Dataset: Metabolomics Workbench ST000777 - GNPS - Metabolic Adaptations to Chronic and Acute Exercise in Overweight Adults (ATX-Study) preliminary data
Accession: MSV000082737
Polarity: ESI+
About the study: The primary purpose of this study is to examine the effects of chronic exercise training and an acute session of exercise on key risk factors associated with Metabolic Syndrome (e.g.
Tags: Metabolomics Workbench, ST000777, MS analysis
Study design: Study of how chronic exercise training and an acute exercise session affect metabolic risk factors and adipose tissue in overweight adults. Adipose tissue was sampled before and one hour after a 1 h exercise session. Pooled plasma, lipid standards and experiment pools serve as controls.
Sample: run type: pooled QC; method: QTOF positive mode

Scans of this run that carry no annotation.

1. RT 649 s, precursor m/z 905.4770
632.568 (5), 631.564 (7), 608.567 (5), 607.564 (9), 606.551 (47), 605.547 (100), 604.537 (33), 603.532 (76), 577.518 (5), 575.502 (3)

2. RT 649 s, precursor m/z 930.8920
913.820 (21), 657.580 (8), 633.579 (49), 631.562 (100), 629.548 (40), 605.547 (19), 603.531 (72), 601.517 (41), 575.502 (6), 265.253 (3)

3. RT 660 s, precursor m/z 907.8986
890.820 (4), 634.582 (40), 633.578 (20), 608.564 (72), 607.562 (51), 606.550 (100), 605.546 (81), 580.535 (5), 578.520 (34), 577.517 (22)

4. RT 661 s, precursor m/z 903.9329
886.788 (7), 606.547 (14), 605.548 (7), 604.537 (100), 603.532 (50), 602.519 (15), 601.518 (7)

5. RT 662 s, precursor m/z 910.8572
910.859 (100), 637.603 (6), 636.585 (6), 611.581 (9), 610.576 (12), 609.570 (21), 608.561 (28), 607.558 (23), 606.555 (5), 580.535 (6)

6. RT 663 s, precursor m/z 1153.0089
1153.002 (100), 881.763 (7), 879.747 (25), 855.743 (18), 853.729 (30), 601.520 (7), 599.504 (9), 597.488 (7), 575.506 (6), 573.492 (5)

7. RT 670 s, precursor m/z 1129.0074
1129.010 (100), 855.738 (57), 837.728 (4), 829.721 (10), 603.533 (6), 601.518 (5), 599.502 (15), 577.516 (18), 575.500 (12), 573.486 (16)

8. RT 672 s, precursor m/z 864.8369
864.828 (88), 847.805 (14), 619.599 (8), 605.551 (3), 593.585 (14), 591.569 (100), 577.516 (28), 565.553 (94), 563.538 (8)

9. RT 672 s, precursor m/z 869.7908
869.786 (100), 867.114 (2), 867.010 (2), 854.816 (1), 852.700 (1), 796.798 (3), 730.758 (1), 574.477 (1), 123.117 (1)

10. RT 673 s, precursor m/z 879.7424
879.736 (100), 606.548 (10), 605.543 (7), 604.539 (2), 592.565 (2), 580.535 (10), 579.529 (5), 578.521 (11), 577.538 (1), 577.511 (4)

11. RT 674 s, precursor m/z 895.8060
895.793 (100), 878.758 (1), 878.720 (1), 860.705 (1), 822.838 (2), 621.557 (1), 598.489 (2), 593.586 (1)

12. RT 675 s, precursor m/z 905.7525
905.742 (100), 632.572 (7), 631.570 (6), 623.505 (7), 608.572 (7), 606.555 (88), 605.551 (55), 604.534 (53), 603.530 (34), 578.514 (7)

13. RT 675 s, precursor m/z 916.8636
916.860 (100), 899.836 (17), 671.631 (5), 645.615 (19), 643.600 (8), 619.600 (72), 617.585 (52), 603.533 (6), 601.515 (11), 589.553 (5)

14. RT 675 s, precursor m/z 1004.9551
1004.950 (100), 88.114 (15)

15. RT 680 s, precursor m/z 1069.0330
1065.556 (6), 1008.823 (5), 812.782 (18), 804.777 (10), 788.782 (6), 786.770 (100), 784.754 (19), 522.525 (5), 100.114 (37)

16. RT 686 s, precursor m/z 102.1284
102.130 (100), 74.098 (4), 72.083 (2), 60.084 (38), 60.048 (21), 58.068 (6)

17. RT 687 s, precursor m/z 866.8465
866.839 (100), 621.615 (18), 593.584 (17), 593.554 (6), 593.528 (3), 584.580 (5), 579.548 (6), 579.528 (10), 565.550 (11), 537.541 (5)

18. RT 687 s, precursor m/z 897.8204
897.816 (100), 880.745 (3), 862.745 (1), 624.585 (1), 619.634 (1), 602.525 (2), 600.507 (5), 599.495 (3), 598.481 (2), 576.506 (1)

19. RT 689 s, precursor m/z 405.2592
405.260 (100), 344.979 (12), 327.953 (12), 322.218 (1), 284.930 (9), 257.039 (5), 241.030 (1), 88.120 (5)

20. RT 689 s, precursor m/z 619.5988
619.600 (100), 602.326 (2), 537.409 (5), 537.382 (3), 323.289 (1), 102.133 (3), 59.067 (1)

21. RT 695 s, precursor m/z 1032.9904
1032.980 (100), 1015.852 (7), 983.776 (4), 477.236 (9), 88.114 (8), 59.061 (2)

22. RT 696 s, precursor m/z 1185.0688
1185.069 (100), 1168.028 (2), 911.806 (5), 911.788 (3), 885.784 (13), 883.784 (13), 631.558 (4), 605.551 (18), 603.527 (18), 601.517 (26)

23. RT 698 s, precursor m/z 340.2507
340.247 (100), 323.169 (6), 219.962 (6), 213.124 (4), 211.096 (26), 121.069 (5), 102.130 (9), 88.114 (10), 73.031 (7), 57.073 (4)

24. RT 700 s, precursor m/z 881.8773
881.875 (100), 879.055 (1), 808.787 (11), 625.513 (1), 599.498 (1), 577.516 (1)

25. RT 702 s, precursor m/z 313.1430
294.869 (8), 269.029 (11), 240.150 (5), 226.989 (9), 205.088 (41), 149.023 (100), 91.055 (65)

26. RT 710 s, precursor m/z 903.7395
903.732 (75), 900.887 (3), 886.793 (8), 630.557 (4), 606.554 (12), 605.544 (9), 604.537 (100), 603.535 (54), 602.524 (16), 601.516 (9)

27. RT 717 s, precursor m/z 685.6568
685.661 (100), 581.552 (3), 468.409 (15), 439.389 (4), 159.114 (2), 123.116 (1)

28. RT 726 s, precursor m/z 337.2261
279.085 (66), 276.971 (41), 276.911 (41), 254.150 (100), 233.008 (47), 232.970 (68), 216.949 (68), 186.993 (46), 128.954 (61), 88.112 (49)

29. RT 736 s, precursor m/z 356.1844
339.258 (13), 339.246 (9), 339.173 (12), 311.170 (35), 283.174 (67), 260.933 (8), 227.127 (100), 165.091 (15), 133.086 (17), 73.030 (13)

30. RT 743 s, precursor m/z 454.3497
454.353 (36), 413.267 (100), 372.163 (4), 301.140 (4), 263.018 (9), 102.127 (5), 88.114 (18)
